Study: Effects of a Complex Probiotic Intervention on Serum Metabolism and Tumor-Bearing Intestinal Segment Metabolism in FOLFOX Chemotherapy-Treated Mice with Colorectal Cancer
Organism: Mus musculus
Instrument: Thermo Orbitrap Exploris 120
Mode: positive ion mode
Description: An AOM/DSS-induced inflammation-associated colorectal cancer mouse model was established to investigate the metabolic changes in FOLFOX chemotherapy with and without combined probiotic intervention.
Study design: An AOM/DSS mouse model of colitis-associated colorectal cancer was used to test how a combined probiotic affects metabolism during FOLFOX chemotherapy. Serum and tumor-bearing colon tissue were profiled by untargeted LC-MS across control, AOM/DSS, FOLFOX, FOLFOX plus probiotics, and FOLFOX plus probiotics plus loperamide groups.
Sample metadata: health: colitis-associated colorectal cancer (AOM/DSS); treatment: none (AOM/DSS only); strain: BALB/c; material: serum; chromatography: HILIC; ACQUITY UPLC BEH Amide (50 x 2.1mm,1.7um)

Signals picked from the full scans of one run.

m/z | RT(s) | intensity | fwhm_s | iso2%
619.194 | 225 | 6.6e5 | 3 | -
492.668 | 225 | 6.3e5 | 3 | -
124.997 | 225 | 6.0e5 | 3 | -
262.604 | 225 | 5.6e5 | 3 | -
403.135 | 225 | 5.1e5 | 4 | -
559.178 | 225 | 5.1e5 | 3 | -
71.072 | 225 | 5.0e5 | 3 | -
98.985 | 225 | 4.6e5 | 3 | -
86.095 | 225 | 4.3e5 | 3 | -
86.097 | 225 | 4.2e5 | 4 | -
627.172 | 225 | 3.6e5 | 3 | -
98.982 | 225 | 3.6e5 | 3 | -
664.218 | 225 | 3.3e5 | 3 | -
368.109 | 225 | 2.9e5 | 3 | -
610.184 | 225 | 2.5e5 | 4 | -
570.458 | 225 | 1.5e5 | 8 | -
483.187 | 226 | 3.1e6 | 3 | -
361.087 | 226 | 2.8e6 | 3 | -
336.088 | 226 | 2.4e6 | 3 | -
530.187 | 226 | 2.0e6 | 3 | -
404.131 | 226 | 1.9e6 | 4 | -
501.197 | 226 | 1.9e6 | 3 | -
521.181 | 226 | 1.6e6 | 3 | -
384.065 | 226 | 1.5e6 | 4 | -
386.120 | 226 | 1.3e6 | 4 | -
730.245 | 226 | 8.8e5 | 3 | -
283.110 | 226 | 8.5e5 | 3 | -
426.113 | 226 | 5.1e5 | 3 | -
383.069 | 226 | 4.9e5 | 3 | -
344.073 | 226 | 4.5e5 | 3 | -
385.124 | 226 | 3.8e5 | 4 | -
166.063 | 226 | 2.9e5 | 3 | -
302.073 | 226 | 2.1e5 | 5 | -
70.023 | 226 | 1.1e5 | 4 | -
102.128 | 226 | 8.3e4 | 67 | -
521.143 | 226 | 1.8e6 | 3 | -
189.123 | 226 | 1.7e6 | 3 | -
539.154 | 226 | 1.1e6 | 3 | -
473.142 | 226 | 1.0e6 | 4 | -
491.153 | 226 | 7.9e5 | 4 | -
420.100 | 226 | 4.9e5 | 3 | -
673.221 | 226 | 4.7e5 | 2 | -
365.069 | 226 | 3.7e5 | 6 | -
440.061 | 226 | 3.7e5 | 4 | -
360.124 | 226 | 3.4e5 | 6 | -
225.100 | 226 | 3.2e5 | 5 | -
236.993 | 226 | 2.6e5 | 5 | -
244.095 | 226 | 2.5e5 | 4 | -
227.081 | 226 | 2.1e5 | 3 | -
266.076 | 227 | 1.5e6 | 3 | -
191.040 | 227 | 8.0e5 | 7 | -
188.992 | 227 | 7.3e5 | 3 | -
282.050 | 227 | 6.3e5 | 2 | -
432.222 | 227 | 5.9e5 | 3 | -
416.117 | 227 | 5.4e5 | 2 | -
400.196 | 227 | 4.8e5 | 2 | -
434.128 | 227 | 3.6e5 | 5 | -
147.072 | 227 | 3.6e5 | 6 | -
407.117 | 227 | 2.1e5 | 2 | -
184.980 | 227 | 2.1e5 | 3 | -
217.155 | 227 | 1.8e5 | 3 | -
302.160 | 228 | 1.2e6 | 2 | -
175.108 | 228 | 3.0e5 | 4 | -
188.176 | 228 | 1.8e5 | 20 | -
147.084 | 228 | 1.7e5 | 8 | -
85.076 | 228 | 1.4e5 | 15 | -
149.080 | 228 | 1.4e5 | 7 | -
197.140 | 228 | 1.4e5 | 18 | -
85.132 | 228 | 9.4e4 | 10 | -
169.058 | 229 | 2.2e6 | 8 | -
216.063 | 229 | 1.5e6 | 3 | -
132.077 | 229 | 9.9e5 | 17 | -
74.096 | 229 | 8.0e5 | 90 | -
238.045 | 229 | 5.0e5 | 3 | -
176.092 | 229 | 3.8e5 | 3 | -
260.027 | 229 | 3.7e5 | 3 | -
113.082 | 229 | 3.2e5 | 27 | -
517.130 | 229 | 3.1e5 | 3 | -
477.170 | 229 | 2.8e5 | 4 | -
151.048 | 229 | 2.6e5 | 8 | -
198.053 | 229 | 2.1e5 | 2 | -
152.032 | 229 | 1.9e5 | 8 | -
190.119 | 229 | 1.8e5 | 7 | -
455.188 | 229 | 1.8e5 | 4 | -
126.103 | 229 | 1.5e5 | 16 | -
259.139 | 229 | 1.5e5 | 7 | -
188.082 | 229 | 9.7e4 | 10 | -
445.143 | 229 | 9.2e4 | 3 | -
116.082 | 229 | 8.2e4 | 13 | -
190.098 | 229 | 7.4e4 | 20 | -
226.211 | 229 | 7.3e4 | 25 | -
212.101 | 229 | 7.2e4 | 4 | -
110.108 | 229 | 7.0e4 | 4 | -
188.103 | 229 | 6.9e4 | 5 | -
199.001 | 229 | 6.8e4 | 21 | -
130.043 | 229 | 6.5e4 | 6 | -
143.093 | 229 | 6.4e4 | 7 | -
147.087 | 229 | 6.3e4 | 4 | -
76.039 | 229 | 6.2e4 | 6 | -
133.061 | 229 | 8.2e5 | 11 | -
172.083 | 229 | 2.7e5 | 4 | -
430.162 | 229 | 2.6e5 | 14 | -
87.055 | 229 | 1.8e5 | 33 | -
147.069 | 229 | 1.5e5 | 6 | -
215.139 | 229 | 1.3e5 | 4 | -
423.162 | 229 | 1.2e5 | 4 | -
322.107 | 229 | 1.2e5 | 5 | -
177.025 | 229 | 1.2e5 | 12 | -
211.144 | 229 | 9.6e4 | 4 | -
198.112 | 229 | 9.4e4 | 6 | -
98.975 | 229 | 8.9e4 | 15 | -
175.144 | 229 | 8.5e4 | 19 | -
141.066 | 229 | 7.4e4 | 43 | -
114.077 | 229 | 6.6e4 | 18 | -
233.915 | 229 | 6.4e4 | 33 | -
332.171 | 230 | 1.3e6 | 3 | -
106.050 | 230 | 8.3e5 | 16 | -
70.065 | 230 | 2.8e5 | 12 | -
459.288 | 230 | 1.8e5 | 4 | -
141.077 | 230 | 1.6e5 | 17 | -
365.105 | 230 | 1.6e5 | 5 | -
388.118 | 230 | 1.5e5 | 5 | -
98.071 | 230 | 1.3e5 | 52 | -
139.062 | 230 | 1.2e5 | 37 | -
172.097 | 230 | 1.1e5 | 20 | -
236.041 | 230 | 1.1e5 | 8 | -
417.145 | 230 | 8.9e4 | 4 | -
158.092 | 230 | 8.6e4 | 9 | -
265.116 | 230 | 6.8e4 | 18 | -
92.037 | 230 | 6.6e4 | 47 | -
165.066 | 230 | 6.5e4 | 37 | -
288.144 | 231 | 1.6e6 | 3 | -
220.067 | 231 | 7.0e5 | 8 | -
276.192 | 231 | 4.9e5 | 4 | -
359.125 | 231 | 4.9e5 | 19 | -
113.071 | 231 | 3.0e5 | 9 | -
114.055 | 231 | 2.7e5 | 30 | -
177.100 | 231 | 1.2e5 | 8 | -
96.056 | 231 | 1.2e5 | 21 | -
199.082 | 231 | 1.1e5 | 6 | -
190.107 | 231 | 7.4e4 | 3 | -
115.087 | 232 | 2.5e5 | 13 | -
91.050 | 232 | 1.2e5 | 19 | -
181.058 | 232 | 1.1e5 | 9 | -
205.086 | 232 | 9.8e4 | 16 | -
214.059 | 232 | 3.2e6 | 7 | 7
102.055 | 232 | 6.3e5 | 11 | -
185.032 | 232 | 6.0e5 | 8 | -
225.207 | 232 | 4.5e5 | 75 | -
383.204 | 232 | 4.4e5 | 5 | -
133.097 | 232 | 3.5e5 | 20 | -
373.181 | 232 | 1.4e5 | 6 | -
389.102 | 232 | 1.2e5 | 4 | -
411.084 | 232 | 1.1e5 | 4 | -
360.076 | 232 | 9.2e4 | 4 | -
203.139 | 233 | 1.4e6 | 9 | -
136.064 | 233 | 4.7e5 | 5 | -
147.113 | 233 | 4.6e5 | 20 | -
357.213 | 233 | 3.0e5 | 3 | -
225.121 | 233 | 2.8e5 | 9 | -
89.055 | 233 | 2.6e5 | 4 | -
192.024 | 233 | 2.5e5 | 4 | -
157.061 | 233 | 2.4e5 | 5 | -
375.099 | 233 | 2.2e5 | 18 | -
229.129 | 233 | 1.9e5 | 8 | -
288.167 | 233 | 1.6e5 | 2 | -
107.065 | 233 | 1.4e5 | 4 | -
198.038 | 233 | 1.4e5 | 4 | -
129.066 | 233 | 1.3e5 | 17 | -
155.043 | 233 | 1.2e5 | 12 | -
220.020 | 233 | 1.1e5 | 6 | -
402.098 | 233 | 1.1e5 | 18 | -
383.041 | 233 | 1.0e5 | 3 | -
389.056 | 233 | 9.6e4 | 3 | -
331.111 | 233 | 9.2e4 | 4 | -
246.134 | 233 | 9.0e4 | 63 | -
361.060 | 233 | 8.6e4 | 3 | -
367.074 | 233 | 8.5e4 | 3 | -
153.071 | 233 | 7.8e4 | 4 | -
241.095 | 233 | 7.1e4 | 9 | -
161.129 | 233 | 7.1e4 | 17 | -
309.129 | 234 | 2.5e5 | 6 | -
134.081 | 234 | 2.3e5 | 4 | -
290.135 | 234 | 7.0e4 | 6 | -
138.974 | 234 | 6.7e4 | 9 | -
334.186 | 235 | 1.4e6 | 3 | -
156.102 | 236 | 1.1e6 | 3 | -
176.067 | 236 | 5.3e5 | 3 | -
376.197 | 236 | 2.8e5 | 3 | -
173.071 | 236 | 7.9e4 | 49 | -
157.170 | 236 | 6.4e4 | 13 | -
184.073 | 237 | 1.5e6 | 3 | -
256.095 | 237 | 1.4e6 | 4 | -
278.076 | 237 | 1.1e6 | 4 | -
280.035 | 237 | 8.0e5 | 3 | -
286.043 | 237 | 6.3e5 | 3 | -
294.051 | 237 | 4.4e5 | 4 | -
266.160 | 237 | 3.5e5 | 4 | -
220.118 | 237 | 2.6e5 | 3 | -
296.087 | 237 | 1.5e5 | 3 | -
